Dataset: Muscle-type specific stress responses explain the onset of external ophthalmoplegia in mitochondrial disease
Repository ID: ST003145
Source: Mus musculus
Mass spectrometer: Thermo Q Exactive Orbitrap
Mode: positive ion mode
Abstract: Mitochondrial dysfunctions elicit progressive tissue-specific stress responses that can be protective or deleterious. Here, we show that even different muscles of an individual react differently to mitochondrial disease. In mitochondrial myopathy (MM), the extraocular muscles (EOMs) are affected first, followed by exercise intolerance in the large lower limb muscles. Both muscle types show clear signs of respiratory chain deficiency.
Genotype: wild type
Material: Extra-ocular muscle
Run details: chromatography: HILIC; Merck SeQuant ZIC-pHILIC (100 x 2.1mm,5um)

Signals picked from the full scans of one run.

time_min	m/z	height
3.01	139.123	3.5e5
3.01	146.980	2.9e5
3.01	134.081	2.5e5
3.01	227.127	1.9e5
3.01	158.096	1.8e5
3.03	221.170	2.2e6
3.03	226.084	1.7e6
3.03	186.112	1.7e6
3.03	194.085	1.1e6
3.03	158.154	5.9e5
3.03	219.209	5.1e5
3.03	136.076	3.4e5
3.03	135.117	2.8e5
3.03	172.170	2.8e5
3.03	209.069	2.5e5
3.03	192.139	2.1e5
3.03	228.123	2.0e5
3.03	146.060	1.7e5
3.03	190.098	1.4e5
3.03	231.123	1.3e5
3.04	119.090	1.3e6
3.04	98.060	1.8e5
3.04	164.092	1.7e5
3.04	141.102	1.7e5
3.04	118.091	1.6e5
3.04	320.096	1.6e5
3.06	74.060	1.1e6
3.06	401.177	5.3e5
3.06	112.087	4.2e5
3.06	176.092	3.8e5
3.06	140.071	2.6e5
3.06	261.225	2.0e5
3.06	742.498	1.9e5
3.06	301.164	1.5e5
3.06	115.075	1.2e5
3.08	102.091	1.3e6
3.08	82.065	4.1e5
3.08	129.110	4.0e5
3.08	176.164	3.0e5
3.08	113.107	2.8e5
3.08	105.074	2.5e5
3.08	115.123	1.6e5
3.08	185.092	1.4e5
3.08	59.073	1.4e5
3.10	110.060	7.2e5
3.10	253.155	3.1e5
3.10	141.066	2.2e5
3.10	343.295	1.8e5
3.10	99.092	1.7e5
3.10	208.133	1.7e5
3.10	121.040	1.5e5
3.10	91.075	1.5e5
3.12	223.056	6.6e5
3.12	298.097	4.4e5
3.14	250.051	5.4e5
3.14	149.081	2.7e5
3.14	336.326	1.4e5
3.14	117.102	1.4e5
3.16	59.061	2.1e6
3.16	138.066	8.4e5
3.16	131.070	5.0e5
3.16	125.071	4.4e5
3.16	72.081	4.3e5
3.16	194.092	2.5e5
3.16	111.092	1.4e5
3.16	135.080	1.2e5
3.16	199.073	1.2e5
3.18	89.071	2.2e5
3.18	139.050	2.0e5
3.18	86.096	2.0e5
3.18	181.018	1.5e5
3.18	114.055	1.5e5
3.20	224.128	1.2e6
3.20	192.169	6.2e5
3.20	192.174	1.4e5
3.20	192.090	1.4e5
3.20	178.107	1.1e5
3.20	210.197	1.0e5
3.22	124.039	3.3e5
3.22	228.232	2.2e5
3.22	192.144	1.7e5
3.22	242.100	1.6e5
3.22	136.062	1.5e5
3.22	126.055	1.4e5
3.22	192.132	1.3e5
3.22	213.153	1.3e5
3.24	166.107	3.8e5
3.24	123.040	2.1e5
3.26	164.067	1.3e5
3.26	238.164	1.3e5
3.26	192.177	1.1e5
3.28	234.077	4.3e5
3.28	58.065	3.1e5
3.30	146.081	2.8e5
3.30	97.991	1.6e5
3.30	306.181	1.4e5
3.30	228.159	1.3e5
3.30	218.189	1.2e5
3.30	118.123	1.1e5
3.32	59.061	2.2e6
3.32	61.040	4.0e5
3.32	75.100	3.1e5
3.32	233.230	1.5e5
3.32	194.056	1.4e5
3.32	331.284	1.3e5
3.34	247.239	1.2e5
3.34	155.118	9.8e4
3.34	98.984	9.7e4
3.34	163.075	9.7e4
3.34	166.094	9.2e4
3.34	159.113	8.9e4
3.36	211.152	1.6e5
3.36	214.155	1.5e5
3.37	217.155	2.0e5
3.37	131.162	1.3e5
3.37	227.127	1.1e5
3.39	218.193	2.2e5
3.39	140.143	2.0e5
3.39	60.064	1.0e5
3.41	210.149	1.0e6
3.41	304.175	1.9e5
3.41	316.176	1.0e5
3.43	327.008	4.1e5
3.43	208.064	2.5e5
3.43	212.118	1.7e5
3.43	182.165	1.4e5
3.43	212.165	1.2e5
3.43	306.264	1.0e5
3.43	239.127	9.0e4
3.45	218.235	2.5e5
3.45	218.181	1.8e5
3.45	218.184	1.8e5
3.45	217.869	1.2e5
3.45	55.054	1.2e5
3.47	59.061	1.8e6
3.47	123.020	1.4e5
3.47	151.093	1.2e5
3.49	254.115	4.2e5
3.49	218.127	3.8e5
3.49	224.149	1.7e5
3.49	87.080	1.3e5
3.49	174.185	1.2e5
3.51	218.222	1.9e6
3.51	218.220	1.9e6
3.51	218.197	9.6e5
3.51	218.554	1.2e5
3.51	123.044	1.1e5
3.53	204.123	9.0e5
3.53	200.201	8.6e5
3.53	358.207	4.5e5
3.53	218.300	3.1e5
3.53	218.241	3.0e5
3.53	218.232	2.8e5
3.53	255.065	2.6e5
3.53	207.123	1.9e5
3.55	59.061	2.1e6
3.55	201.109	4.1e5
3.55	239.079	3.1e5
3.55	148.043	1.3e5
3.55	124.062	1.2e5
3.55	78.034	1.1e5
3.55	185.081	1.1e5
3.57	303.074	1.0e6
3.57	227.093	3.7e5
3.57	142.159	1.9e5
3.57	361.044	1.4e5
3.57	115.070	1.1e5
3.57	97.076	9.7e4
3.57	156.175	9.2e4
3.57	115.075	8.8e4
3.59	116.071	3.4e5
3.59	378.071	2.8e5
3.59	75.044	1.7e5
3.59	371.315	1.4e5
3.59	131.081	1.3e5
3.59	196.154	1.2e5
3.59	314.181	1.1e5
3.61	219.209	1.0e6
3.61	123.019	2.2e5
3.61	118.123	1.6e5
3.61	114.055	1.3e5
3.61	201.204	1.1e5
3.61	109.101	1.1e5
3.63	123.059	6.8e5
3.63	144.066	1.8e5
3.63	204.186	1.7e5
3.63	111.055	1.2e5
3.63	203.127	1.2e5
3.63	117.102	1.1e5
3.65	329.005	4.2e5
3.65	198.112	1.3e5
3.65	165.112	1.2e5
3.67	218.244	2.2e5
3.67	221.219	1.5e5
3.67	218.167	1.0e5
3.68	139.075	1.4e5
3.70	80.049	5.4e5
3.70	218.194	3.4e5
3.70	58.065	2.2e5
3.70	197.173	1.3e5
3.72	131.090	1.4e5
3.72	73.016	1.1e5
3.72	106.029	1.1e5
3.74	90.055	5.5e5
3.74	123.092	2.2e5
3.74	244.191	1.0e5
3.76	123.051	1.2e6
3.76	62.060	1.4e5
3.76	716.473	9.9e4
3.76	144.138	9.1e4
3.78	216.123	1.2e5
3.78	67.029	1.1e5
3.80	196.170	7.0e5
3.80	391.284	2.0e5
3.80	123.068	1.5e5
3.80	123.043	1.3e5
3.80	162.058	1.3e5
3.80	127.075	1.1e5
3.80	181.122	1.0e5
3.80	196.118	9.1e4
3.82	59.061	1.4e6
3.84	164.045	8.7e5
3.84	123.051	8.4e5
3.84	70.042	2.3e5
3.84	95.060	1.7e5
3.84	279.159	1.1e5
3.84	239.128	9.8e4
3.84	184.105	9.1e4
3.86	119.060	2.3e5
3.86	331.002	1.6e5
3.86	419.315	1.6e5
3.86	70.065	1.2e5
3.86	95.024	9.3e4
3.86	283.154	8.9e4
3.88	104.107	5.1e5
3.88	123.063	2.0e5
3.88	218.230	1.8e5
3.88	261.073	1.1e5
3.88	218.245	1.1e5
3.88	209.118	9.5e4
3.88	197.154	9.3e4
3.88	304.175	9.0e4
3.90	150.066	8.9e5
3.90	74.060	4.0e5
3.90	123.064	1.3e5
3.90	299.258	1.1e5
3.90	153.091	1.0e5
3.92	96.044	7.1e5
3.92	204.187	3.2e5
3.92	245.099	3.2e5
3.92	123.019	1.7e5
3.92	284.197	1.2e5
3.92	328.152	9.1e4
3.94	249.063	4.7e5
3.94	218.191	8.9e4
3.96	209.153	1.3e5
3.96	123.066	1.3e5
3.96	309.227	1.2e5
3.96	74.071	1.1e5
3.96	98.060	1.0e5
3.96	210.170	1.0e5
3.98	189.149	1.1e5
3.98	244.190	1.0e5
4.00	245.267	2.1e5
4.00	203.178	2.0e5
4.00	211.133	1.2e5
4.02	138.066	1.2e6
4.02	82.053	1.2e6
4.02	104.107	1.1e6
4.02	221.672	5.9e5
4.02	75.100	2.5e5
4.02	264.124	1.6e5
4.02	123.071	1.1e5
4.02	217.155	1.0e5
4.02	123.070	1.0e5
4.04	144.982	8.2e5
4.04	204.196	4.3e5
4.04	70.042	3.0e5
4.04	149.117	2.6e5
4.04	121.040	1.3e5
4.04	123.041	1.3e5
4.05	244.263	1.1e6
4.05	248.222	5.4e5
4.05	268.263	3.7e5
4.05	318.263	2.3e5
4.05	152.107	1.2e5
4.07	345.238	4.6e5
4.07	130.123	3.9e5
4.07	346.222	3.8e5
4.07	146.980	3.8e5
4.09	239.139	1.5e6
4.09	402.212	1.3e6
4.09	213.032	6.5e5
4.11	229.155	2.2e6
4.11	176.038	2.2e6
4.11	298.097	2.1e6
4.11	233.149	1.9e6
4.11	203.139	1.7e6
4.11	358.207	1.6e6
4.11	223.118	1.5e6
4.11	170.118	1.4e6
4.11	297.109	1.3e6
4.11	215.139	1.3e6
4.11	260.185	1.2e6
4.11	297.154	1.2e6
4.11	210.089	1.1e6
4.11	439.329	1.1e6
4.11	240.144	8.5e5
4.11	124.087	4.6e5
4.13	189.124	2.2e6
4.13	124.052	1.7e6
4.13	57.070	1.7e6
4.13	511.350	1.3e6
4.13	186.149	1.2e6
4.13	148.043	1.1e6
4.13	201.951	7.5e5
4.13	146.117	7.4e5
4.13	264.217	7.3e5
4.13	201.874	7.0e5
4.13	344.260	6.3e5
4.13	202.408	6.3e5
4.13	128.107	5.9e5
4.13	214.252	5.1e5
4.15	219.134	1.9e6
4.15	58.065	8.1e5
4.15	59.049	5.7e5
4.15	62.059	5.2e5
4.15	180.102	4.9e5
4.15	202.411	4.6e5
4.15	223.108	4.3e5
4.15	58.065	3.6e5
4.15	91.667	3.0e5
4.15	55.054	2.9e5
4.17	319.259	1.0e6
4.17	84.080	2.6e5
4.19	139.050	1.9e6
4.19	199.004	5.0e5
4.19	324.204	3.6e5
4.21	148.133	8.0e5
4.21	316.212	7.5e5
4.23	226.129	9.8e5
4.23	171.993	5.5e5
4.23	124.076	4.6e5
4.23	198.112	2.7e5
4.23	277.103	2.1e5
4.25	407.206	7.2e5
4.25	101.071	5.0e5
4.25	166.061	1.5e5
4.27	153.066	1.5e6
4.27	183.042	4.7e5
4.27	194.139	2.7e5
4.27	246.243	2.3e5
4.27	345.141	2.0e5
4.29	336.165	2.1e6
4.29	116.107	1.3e6
4.29	260.160	1.2e6
4.29	199.073	1.2e6
4.29	357.094	6.9e5
4.29	319.138	4.9e5
4.29	136.062	4.4e5
4.29	158.117	4.2e5
4.29	97.076	3.8e5
4.29	207.134	3.7e5
4.29	219.215	3.1e5
4.29	384.214	2.6e5
4.29	160.108	2.4e5
4.29	269.161	2.2e5
4.29	196.097	1.9e5
4.29	236.103	1.9e5
4.29	150.055	1.4e5
4.29	170.092	1.2e5
4.29	117.091	1.0e5
4.31	173.081	9.7e5
4.31	139.063	7.3e5
4.31	126.055	5.4e5
4.31	341.120	5.4e5
4.31	174.149	4.7e5
4.31	149.071	4.4e5
4.31	166.107	4.0e5
4.31	168.102	3.5e5
4.31	202.255	3.2e5
4.31	167.074	2.9e5
4.31	422.201	2.8e5
4.31	168.065	2.4e5
4.31	312.362	2.0e5
4.31	221.055	1.9e5
4.31	208.064	1.7e5
4.31	364.196	1.6e5
4.31	182.118	1.3e5
4.31	317.215	1.1e5
4.33	190.107	1.2e6
4.33	130.159	1.2e6
4.33	156.102	4.9e5
4.33	79.041	3.3e5
4.33	114.091	2.9e5
4.33	131.070	2.3e5
4.33	203.102	2.2e5
4.33	187.108	2.1e5
4.33	149.081	1.7e5
4.33	152.092	1.6e5
